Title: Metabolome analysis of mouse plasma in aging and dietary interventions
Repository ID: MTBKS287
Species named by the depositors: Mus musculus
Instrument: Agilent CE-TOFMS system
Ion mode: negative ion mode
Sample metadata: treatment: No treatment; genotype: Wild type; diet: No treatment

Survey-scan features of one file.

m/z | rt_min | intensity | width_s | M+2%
59.508 | 25.64 | 2.3e4 | 18 | -
59.455 | 25.66 | 2.5e4 | 9 | -
59.293 | 25.69 | 5.1e4 | 11 | -
59.231 | 25.73 | 6.4e4 | 6 | -
59.392 | 25.78 | 3.1e4 | 32 | -
119.204 | 25.80 | 5.3e4 | 13 | -
119.440 | 25.80 | 2.1e4 | 8 | -
59.222 | 25.81 | 6.3e4 | 9 | -
59.478 | 25.84 | 2.2e4 | 3 | -
119.313 | 25.88 | 2.9e4 | 3 | -
119.301 | 25.91 | 2.9e4 | 7 | -
119.242 | 25.94 | 3.9e4 | 13 | -
119.440 | 25.94 | 2.1e4 | 17 | -
59.231 | 25.95 | 6.4e4 | 5 | -
119.199 | 25.95 | 5.1e4 | 11 | -
59.280 | 25.96 | 5.1e4 | 9 | -
59.307 | 25.96 | 4.3e4 | 9 | -
59.983 | 26.05 | 1.8e4 | 20 | -
119.204 | 26.11 | 5.1e4 | 7 | -
119.301 | 26.15 | 2.9e4 | 5 | -
59.307 | 26.17 | 4.2e4 | 5 | -
105.018 | 26.18 | 3.6e4 | 6 | -
105.021 | 26.21 | 3.7e4 | 28 | -
59.424 | 26.21 | 2.7e4 | 6 | -
59.567 | 26.32 | 1.7e4 | 5 | -
59.455 | 26.34 | 2.4e4 | 3 | -
59.478 | 26.39 | 2.4e4 | 15 | -
119.236 | 26.44 | 3.9e4 | 31 | -
119.198 | 26.45 | 5.2e4 | 31 | -
119.440 | 26.45 | 2.0e4 | 5 | -
119.313 | 26.49 | 3.0e4 | 26 | -
59.478 | 26.52 | 2.2e4 | 5 | -
59.455 | 26.53 | 2.4e4 | 9 | -
119.440 | 26.57 | 2.0e4 | 3 | -
59.392 | 26.60 | 3.1e4 | 26 | -
59.540 | 26.64 | 1.9e4 | 5 | -
119.503 | 26.72 | 1.9e4 | 7 | -
59.307 | 26.77 | 4.3e4 | 18 | -
119.440 | 26.77 | 2.1e4 | 11 | -
119.313 | 26.78 | 2.9e4 | 12 | -
59.280 | 26.79 | 5.2e4 | 18 | -
119.198 | 26.79 | 5.2e4 | 11 | -
119.236 | 26.82 | 3.8e4 | 11 | -
105.021 | 26.88 | 3.6e4 | 15 | -
119.301 | 26.88 | 3.0e4 | 4 | -
119.204 | 26.89 | 5.3e4 | 8 | -
119.242 | 26.89 | 4.0e4 | 8 | -
119.326 | 26.89 | 2.8e4 | 4 | -
59.307 | 26.91 | 4.3e4 | 4 | -
105.018 | 26.99 | 3.6e4 | 12 | -
119.236 | 27.00 | 3.9e4 | 5 | -
119.440 | 27.03 | 2.2e4 | 7 | -
59.222 | 27.07 | 6.5e4 | 107 | -
59.240 | 27.08 | 5.6e4 | 107 | -
59.392 | 27.08 | 3.5e4 | 21 | -
59.985 | 27.08 | 1.8e4 | 5 | -
119.313 | 27.09 | 3.0e4 | 23 | -
119.199 | 27.18 | 5.2e4 | 7 | -
59.478 | 27.18 | 2.2e4 | 9 | -
119.301 | 27.26 | 3.0e4 | 8 | -
119.326 | 27.26 | 2.8e4 | 8 | -
105.021 | 27.36 | 3.6e4 | 32 | -
119.243 | 27.47 | 3.9e4 | 33 | -
59.293 | 27.50 | 5.2e4 | 7 | -
119.516 | 27.53 | 1.7e4 | 7 | -
119.204 | 27.57 | 5.3e4 | 33 | -
119.301 | 27.57 | 2.9e4 | 3 | -
119.326 | 27.57 | 2.8e4 | 3 | -
119.199 | 27.61 | 5.1e4 | 11 | -
59.303 | 27.61 | 4.4e4 | 9 | -
59.280 | 27.62 | 5.2e4 | 5 | -
119.236 | 27.64 | 4.0e4 | 11 | -
119.440 | 27.66 | 2.1e4 | 4 | -
59.392 | 27.72 | 3.1e4 | 8 | -
59.509 | 27.77 | 2.1e4 | 4 | -
59.293 | 27.79 | 5.1e4 | 9 | -
119.326 | 27.79 | 2.8e4 | 7 | -
119.301 | 27.80 | 3.0e4 | 7 | -
59.567 | 27.87 | 1.7e4 | 3 | -
119.479 | 27.89 | 2.0e4 | 4 | -
